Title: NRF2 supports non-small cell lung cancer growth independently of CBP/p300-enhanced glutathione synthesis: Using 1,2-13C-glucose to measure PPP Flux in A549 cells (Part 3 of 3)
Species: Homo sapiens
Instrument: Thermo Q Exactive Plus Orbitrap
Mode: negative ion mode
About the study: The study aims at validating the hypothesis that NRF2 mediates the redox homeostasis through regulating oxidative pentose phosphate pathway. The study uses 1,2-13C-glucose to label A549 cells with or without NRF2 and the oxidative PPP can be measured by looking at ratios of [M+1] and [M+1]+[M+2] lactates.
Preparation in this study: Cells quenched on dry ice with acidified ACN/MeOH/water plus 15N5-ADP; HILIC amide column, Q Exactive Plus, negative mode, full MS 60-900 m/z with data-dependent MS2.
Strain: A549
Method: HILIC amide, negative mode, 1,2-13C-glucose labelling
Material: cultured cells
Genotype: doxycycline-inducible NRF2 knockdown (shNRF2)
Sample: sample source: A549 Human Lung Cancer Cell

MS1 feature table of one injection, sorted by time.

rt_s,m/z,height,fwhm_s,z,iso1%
544,61.987,3.8e6,2,-,-
545,82.953,3.9e6,2,-,-
546,61.987,4.0e6,1,-,-
546,114.055,1.0e6,3,-,-
546,111.019,9.3e5,3,-,-
546,88.039,2.3e6,3,-,-
546,116.927,2.2e6,2,-,-
547,112.051,9.6e5,4,-,-
547,61.017,5.2e6,3,-,-
548,61.987,3.6e6,2,-,-
548,88.039,2.4e6,1,-,-
548,116.927,2.2e6,2,-,-
549,89.023,1.9e6,35,-,-
549,61.017,5.0e6,1,-,-
549,135.020,4.9e5,1,-,-
550,116.927,2.0e6,1,-,-
550,96.968,1.8e6,6,-,-
550,116.927,2.1e6,2,-,-
550,114.055,9.4e5,2,-,-
551,84.950,1.5e6,27,-,-
551,82.953,4.1e6,2,-,-
551,61.987,3.7e6,5,-,-
551,96.968,1.8e6,2,-,-
551,127.000,1.3e6,18,-,-
551,111.019,9.2e5,1,-,-
551,91.030,9.1e5,20,-,-
552,61.017,5.3e6,4,-,-
552,135.020,5.3e5,3,-,-
552,112.051,9.3e5,3,-,-
554,96.968,1.7e6,3,-,-
555,82.953,4.0e6,2,-,-
555,116.927,2.1e6,2,-,-
555,111.019,9.5e5,4,-,-
555,112.051,8.9e5,5,-,-
555,135.020,5.5e5,2,-,-
556,61.017,5.2e6,1,-,-
556,134.046,1.9e6,2,-,-
557,96.968,1.8e6,4,-,-
557,114.055,9.0e5,6,-,-
557,88.039,2.2e6,2,-,-
557,116.927,2.0e6,2,-,-
557,61.017,5.1e6,1,-,-
557,111.019,9.5e5,1,-,-
557,116.071,4.7e5,108,-,-
558,135.020,6.2e5,11,-,-
558,61.017,5.3e6,2,-,-
559,111.019,9.6e5,3,-,-
559,112.051,8.3e5,6,-,-
559,73.028,5.5e5,66,-,-
560,88.039,2.2e6,3,-,-
560,116.927,1.9e6,1,-,-
560,119.034,5.0e5,3,-,-
560,91.030,9.4e5,10,-,-
560,61.017,5.2e6,3,-,-
560,96.968,1.7e6,1,-,-
561,82.953,4.1e6,3,-,-
561,134.046,2.0e6,5,-,-
561,61.987,3.9e6,8,-,-
562,61.017,5.1e6,3,-,-
562,119.034,4.7e5,9,-,-
563,114.055,9.1e5,4,-,-
563,88.039,2.2e6,3,-,-
564,111.019,9.9e5,4,-,-
565,61.987,3.8e6,6,-,-
565,82.953,3.8e6,3,-,-
565,91.030,9.3e5,3,-,-
566,82.953,4.0e6,2,-,-
567,133.013,4.6e6,248,-,-
567,88.039,2.2e6,4,-,-
567,96.968,1.8e6,4,-,-
567,112.051,8.6e5,6,-,-
567,111.019,1.0e6,2,-,-
567,121.028,4.8e5,79,-,-
568,82.953,3.8e6,1,-,-
568,84.950,1.4e6,3,-,-
568,127.000,1.2e6,2,-,-
568,91.030,9.9e5,3,-,-
568,114.055,8.9e5,4,-,-
568,61.017,5.2e6,5,-,-
569,96.968,1.7e6,7,-,-
569,82.953,4.0e6,3,-,-
569,116.927,1.7e6,4,-,-
569,91.030,9.2e5,1,-,-
570,61.987,3.7e6,3,-,-
570,135.020,6.2e5,13,-,-
570,127.000,1.2e6,2,-,-
571,61.987,3.7e6,1,-,-
571,130.086,1.2e6,3,-,-
571,112.050,7.3e5,2,-,-
572,61.987,3.7e6,1,-,-
572,84.950,1.3e6,2,-,-
572,91.030,9.2e5,3,-,-
572,82.953,4.0e6,2,-,-
573,61.017,5.2e6,5,-,-
573,88.039,2.1e6,2,-,-
573,127.000,1.2e6,4,-,-
573,119.034,4.7e5,1,-,-
575,134.017,4.8e5,108,-,-
575,82.953,3.8e6,3,-,-
575,115.003,4.9e5,47,-,-
576,89.023,1.8e6,3,-,-
576,154.947,1.1e6,256,-,-
576,91.030,9.3e5,4,-,-
576,61.987,3.8e6,1,-,-
576,88.039,2.2e6,3,-,-
576,114.055,8.3e5,4,-,-
576,119.034,4.8e5,5,-,-
576,73.028,5.3e5,45,-,-
577,84.950,1.4e6,5,-,-
577,82.953,4.0e6,3,-,-
578,61.017,5.1e6,2,-,-
578,88.039,2.1e6,4,-,-
578,89.023,1.8e6,5,-,-
578,111.019,1.1e6,17,-,-
578,61.987,3.6e6,3,-,-
578,112.050,7.1e5,2,-,-
578,84.950,1.4e6,2,-,-
580,119.034,4.7e5,2,-,-
580,114.055,8.4e5,6,-,-
581,134.046,2.0e6,123,-,-
581,116.927,1.8e6,10,-,-
581,127.000,1.2e6,6,-,-
581,91.030,9.0e5,4,-,-
581,112.051,7.2e5,6,-,-
581,119.016,7.0e5,128,-,-
581,123.901,4.1e5,15,-,-
582,135.020,5.8e5,16,-,-
582,119.034,4.9e5,2,-,-
582,61.017,5.2e6,5,-,-
582,91.030,9.3e5,1,-,-
582,115.003,4.5e5,52,-,-
582,96.968,1.7e6,8,-,-
583,82.953,4.0e6,5,-,-
583,119.034,4.3e5,5,-,-
584,61.017,5.2e6,2,-,-
584,89.023,1.9e6,5,-,-
584,116.927,1.7e6,3,-,-
584,96.968,1.6e6,1,-,-
584,91.030,9.8e5,3,-,-
584,82.953,3.7e6,2,-,-
584,61.017,5.3e6,2,-,-
584,127.000,1.2e6,3,-,-
584,88.039,2.1e6,4,-,-
585,116.927,1.6e6,3,-,-
585,88.039,2.1e6,3,-,-
585,96.968,1.6e6,3,-,-
585,111.019,1.1e6,2,-,-
585,114.055,8.6e5,5,-,-
585,61.017,4.7e6,1,-,-
586,112.051,7.1e5,7,-,-
587,127.000,1.0e6,3,-,-
587,61.987,3.6e6,1,-,-
587,111.019,1.0e6,2,-,-
588,82.953,4.0e6,3,-,-
588,89.023,1.8e6,2,-,-
588,91.030,9.6e5,3,-,-
588,114.055,8.0e5,2,-,-
588,61.017,5.2e6,4,-,-
589,61.987,3.4e6,1,-,-
589,89.023,1.8e6,7,-,-
589,116.927,1.7e6,3,-,-
590,91.030,9.7e5,2,-,-
590,119.034,4.7e5,2,-,-
590,61.017,5.3e6,2,-,-
591,82.953,4.1e6,1,-,-
591,84.950,1.4e6,8,-,-
591,114.055,8.0e5,2,-,-
591,61.017,5.1e6,2,-,-
591,82.953,3.8e6,1,-,-
591,111.019,1.1e6,2,-,-
592,114.055,8.1e5,2,-,-
593,82.953,4.1e6,2,-,-
593,116.927,1.7e6,2,-,-
593,96.968,1.6e6,2,-,-
593,91.030,9.1e5,6,-,-
593,61.017,5.2e6,2,-,-
593,111.019,1.0e6,2,-,-
593,112.051,6.7e5,2,-,-
594,114.055,7.6e5,3,-,-
594,119.034,4.9e5,7,-,-
594,116.927,1.7e6,3,-,-
596,96.968,1.5e6,2,-,-
597,61.987,3.4e6,2,-,-
597,88.039,2.0e6,2,-,-
598,61.017,5.1e6,5,-,-
598,61.987,3.6e6,1,-,-
598,114.055,7.9e5,2,-,-
598,135.020,5.7e5,17,-,-
598,89.023,1.9e6,4,-,-
598,91.030,9.9e5,2,-,-
598,61.987,3.4e6,1,-,-
599,116.927,1.7e6,1,-,-
599,61.017,5.2e6,5,-,-
599,61.987,3.6e6,7,-,-
599,88.039,2.0e6,3,-,-
599,96.968,1.6e6,4,-,-
599,127.000,1.2e6,6,-,-
600,111.019,1.1e6,9,-,-
600,91.030,9.7e5,3,-,-
601,116.927,1.7e6,1,-,-
